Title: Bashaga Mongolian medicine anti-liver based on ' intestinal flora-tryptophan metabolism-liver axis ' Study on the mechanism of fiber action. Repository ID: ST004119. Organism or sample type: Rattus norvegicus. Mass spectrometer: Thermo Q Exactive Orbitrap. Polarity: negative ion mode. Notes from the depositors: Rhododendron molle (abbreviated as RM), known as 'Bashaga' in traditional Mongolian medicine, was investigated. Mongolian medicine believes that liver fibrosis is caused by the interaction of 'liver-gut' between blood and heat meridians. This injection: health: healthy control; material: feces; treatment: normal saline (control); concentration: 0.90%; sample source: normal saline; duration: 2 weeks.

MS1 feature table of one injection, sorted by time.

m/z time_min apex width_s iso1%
166.9343 12.26 2.2e4 19 -
106.0034 12.30 2.5e5 39 -
218.9056 12.30 2.0e5 34 -
182.9185 12.30 1.5e5 43 -
511.3097 12.30 1.1e5 11 -
144.0193 12.30 9.9e4 45 -
587.8275 12.30 9.7e4 45 -
526.9116 12.30 9.0e4 58 -
243.8824 12.30 5.5e4 47 -
322.8939 12.30 4.9e4 24 -
790.7907 12.30 4.0e4 13 -
131.0352 12.30 2.5e4 28 -
209.0662 12.30 2.3e4 13 -
165.9156 12.30 2.2e4 58 -
126.9039 12.33 4.6e5 92 -
169.0147 12.33 2.1e5 45 -
911.7637 12.33 2.1e5 54 -
137.9657 12.33 1.7e5 39 -
243.8862 12.33 1.7e5 56 -
186.9050 12.33 1.5e5 54 -
196.0258 12.33 1.4e5 43 -
245.8897 12.33 1.3e5 45 -
593.4788 12.33 1.2e5 28 -
132.0192 12.33 1.2e5 39 -
121.0031 12.33 9.2e4 37 -
184.9141 12.33 9.1e4 15 -
228.9042 12.33 9.0e4 30 -
139.9282 12.33 8.9e4 21 -
488.8806 12.33 8.5e4 43 -
605.4787 12.33 8.4e4 9 -
403.9031 12.33 8.3e4 36 -
346.9303 12.33 7.2e4 34 -
190.9372 12.33 5.3e4 30 -
244.9853 12.33 5.3e4 13 -
894.7732 12.33 5.0e4 24 -
148.0141 12.33 4.6e4 26 -
232.8809 12.33 4.2e4 17 -
149.0094 12.33 2.9e4 13 -
117.0189 12.33 2.9e4 58 -
387.9351 12.33 2.5e4 19 -
124.9539 12.33 2.4e4 39 -
705.8127 12.33 2.4e4 41 -
180.9886 12.33 2.4e4 32 -
206.9499 12.33 2.4e4 21 -
176.0458 12.33 2.3e4 15 -
181.0142 12.33 1.7e4 19 -
161.0095 12.37 4.5e5 41 -
220.9481 12.37 3.3e5 43 -
826.7862 12.37 3.2e5 60 -
146.9207 12.37 2.0e5 11 -
365.9026 12.37 1.7e5 73 -
121.9983 12.37 1.4e5 30 -
118.9256 12.37 1.4e5 21 -
199.9011 12.37 1.3e5 34 -
107.9549 12.37 1.1e5 34 -
327.2905 12.37 1.1e5 9 -
203.0204 12.37 1.1e5 32 -
199.0255 12.37 1.1e5 30 -
502.8503 12.37 1.0e5 60 -
996.7402 12.37 9.7e4 45 -
118.0034 12.37 8.3e4 17 -
143.9211 12.37 6.3e4 15 -
236.9790 12.37 6.1e4 15 -
114.0085 12.37 5.5e4 17 -
109.0031 12.37 5.5e4 28 -
513.8756 12.37 5.1e4 15 -
145.0145 12.37 3.1e4 30 -
104.0241 12.37 2.4e4 30 -
469.8862 12.40 2.4e5 99 -
421.2267 12.40 2.2e5 15 24
243.8890 12.40 1.6e5 49 -
505.2994 12.40 1.4e5 21 16
475.8813 12.40 1.2e5 37 -
187.0254 12.40 1.1e5 41 -
140.0244 12.40 9.0e4 36 -
645.8368 12.40 8.7e4 17 -
175.0253 12.40 8.0e4 26 -
402.8959 12.40 7.5e4 13 -
150.9906 12.40 7.1e4 26 -
197.0099 12.40 5.9e4 34 -
189.9343 12.40 5.2e4 19 -
237.8391 12.40 4.7e4 17 -
167.0353 12.40 2.4e4 32 -
115.9161 12.44 1.3e5 11 -
141.0196 12.44 1.3e5 49 -
453.3951 12.44 1.1e5 15 -
233.9475 12.44 5.4e4 11 -
383.1895 12.48 3.6e5 6 -
244.8965 12.48 3.5e5 62 -
248.8935 12.48 3.1e5 60 -
115.9236 12.48 1.6e5 24 -
177.9077 12.48 6.6e4 30 -
730.8133 12.48 5.7e4 26 -
157.8999 12.48 4.9e4 21 -
207.9141 12.48 2.7e4 43 -
162.0129 12.48 2.7e4 32 -
397.2265 12.48 2.6e4 15 -
578.9729 12.51 1.9e5 11 -
580.9703 12.51 1.5e5 11 -
573.8579 12.51 7.2e4 39 -
378.1569 12.51 5.5e4 15 -
226.9942 12.51 2.3e4 17 -
118.9256 12.55 1.5e5 11 -
326.8345 12.55 1.4e5 34 -
235.8435 12.55 1.1e5 39 -
409.2052 12.55 1.0e5 9 -
328.8301 12.55 6.8e4 28 -
115.8867 12.55 6.4e4 11 -
809.7950 12.55 5.7e4 28 -
109.9983 12.55 5.5e4 21 -
230.9859 12.55 5.1e4 24 -
286.8837 12.65 8.5e4 36 -
180.8896 12.65 2.9e4 11 -
195.9053 12.65 2.8e4 11 -
145.9177 12.69 6.3e4 26 -
724.8183 12.72 7.5e4 11 -
193.9293 12.72 5.2e4 11 -
482.8391 12.72 4.8e4 21 -
162.9128 12.76 4.7e5 41 -
654.7888 12.76 3.6e5 34 14
824.7430 12.76 1.6e5 26 -
511.2733 12.76 1.2e5 11 -
163.9110 12.76 1.1e5 34 -
183.9160 12.76 7.9e4 21 -
711.7707 12.76 7.4e4 11 -
994.6983 12.76 5.8e4 19 -
740.7659 12.76 5.7e4 13 -
397.8615 12.76 5.1e4 11 -
141.9194 12.76 2.7e4 32 -
567.8166 12.76 2.5e4 13 -
992.6543 12.76 2.0e4 11 -
652.7463 12.80 1.8e5 17 -
200.8854 12.80 1.3e5 15 -
552.8981 12.80 1.2e5 17 -
400.8565 12.80 9.3e4 17 -
173.9647 12.80 9.1e4 77 -
214.8588 12.80 8.0e4 17 -
598.9170 12.80 7.7e4 11 -
166.9343 12.80 3.1e4 15 -
255.7909 12.83 7.9e4 9 -
